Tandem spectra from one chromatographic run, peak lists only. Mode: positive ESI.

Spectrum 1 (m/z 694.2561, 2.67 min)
58.0659	25
382.7532	6
383.8784	6
397.1063	8
425.1020	13
429.1341	100
502.1869	8
522.6114	6
649.1891	6
694.2502	59

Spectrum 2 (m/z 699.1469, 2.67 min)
201.0073	11
219.0183	45
237.0286	38
243.0186	11
270.9899	8
285.0288	22
309.0285	8
321.0282	19
333.7203	10
333.7561	18
363.0585	10
369.0488	100
378.0583	10
387.0603	94
421.0941	8
430.1360	25
489.1735	15
537.0921	80

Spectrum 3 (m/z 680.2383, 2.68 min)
85.0290	7
145.0488	4
296.1043	7
333.7191	4
333.7625	6
397.1063	14
425.1000	9
429.1336	100
457.1273	8
460.1750	4
475.1395	8
488.1707	50
537.0924	5
631.1801	6
634.2281	7
649.1893	8
662.2225	10
680.2332	50

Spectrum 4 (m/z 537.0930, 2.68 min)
98.9761	10
143.0021	17
161.0124	14
170.9960	7
201.0063	14
219.0179	71
237.0285	58
243.0184	16
261.0284	13
267.0190	5
285.0283	25
309.0280	10
321.0284	25
327.0404	7
339.0375	7
369.0501	81
387.0602	100
537.0930	47

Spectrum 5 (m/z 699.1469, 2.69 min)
161.0114	6
201.0077	8
219.0181	36
237.0286	29
243.0191	8
285.0285	10
309.0288	5
321.0277	9
351.0400	5
363.0601	5
369.0504	100
378.0543	12
387.0598	81
429.1319	6
430.1383	10
489.1687	6
537.0911	78
601.5259	5

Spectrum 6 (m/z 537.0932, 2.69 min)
98.9759	9
143.0016	14
161.0117	12
201.0072	19
219.0180	72
237.0284	63
243.0178	17
261.0278	15
285.0287	27
303.0166	10
309.0287	10
321.0288	37
333.7133	11
339.0385	9
351.0376	8
369.0504	86
387.0594	100
537.0920	53

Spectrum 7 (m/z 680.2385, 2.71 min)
296.1054	8
333.7065	5
333.7444	7
333.8079	4
397.1073	8
399.1205	5
414.1101	4
417.1309	3
425.1024	9
429.1338	100
457.1287	5
475.1404	4
488.1706	46
506.1835	5
634.2257	6
649.1891	7
662.2225	7
680.2330	43

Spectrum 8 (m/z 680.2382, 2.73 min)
296.1057	12
333.7326	7
333.7736	4
397.1064	15
421.0502	4
425.1031	11
429.1340	100
443.1149	4
457.1321	8
460.1800	6
475.1428	8
488.1703	44
506.1826	6
631.1851	5
634.2310	6
649.1896	6
662.2280	9
680.2334	52

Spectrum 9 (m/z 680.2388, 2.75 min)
75.9461	4
296.1058	9
333.6743	7
333.7113	4
397.1066	14
414.1105	4
425.1017	13
429.1340	100
443.1159	6
457.1276	8
460.1748	7
475.1404	6
488.1694	49
631.1774	4
634.2292	5
649.1947	8
662.2230	11
680.2352	51

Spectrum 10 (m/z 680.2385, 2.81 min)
296.1039	10
333.7552	10
333.7969	5
397.1066	12
414.1094	4
425.1021	6
429.1339	100
443.1124	5
457.1304	6
460.1155	3
475.1413	4
488.1706	49
506.1839	5
631.1826	3
634.2275	6
649.1786	8
662.2234	9
680.2338	49

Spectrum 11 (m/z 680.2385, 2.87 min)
296.1050	11
320.8687	4
333.7797	8
397.1086	9
410.2205	4
414.1112	4
425.1008	10
429.0763	5
429.1335	100
457.1303	7
460.0504	4
475.1403	10
488.1711	55
631.1786	4
634.2269	6
649.1943	5
662.2266	11
680.2327	52

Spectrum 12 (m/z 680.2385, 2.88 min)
296.1052	13
333.7399	4
333.7797	11
397.1071	12
414.1096	4
425.1014	9
429.1336	100
443.1164	4
457.1300	7
460.1761	4
475.1398	10
488.1712	50
631.1755	4
631.5983	4
634.2286	7
649.1845	6
662.2209	10
680.2306	43

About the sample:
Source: Berberis aquifolium
Mass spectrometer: Orbitrap Fusion
Sample: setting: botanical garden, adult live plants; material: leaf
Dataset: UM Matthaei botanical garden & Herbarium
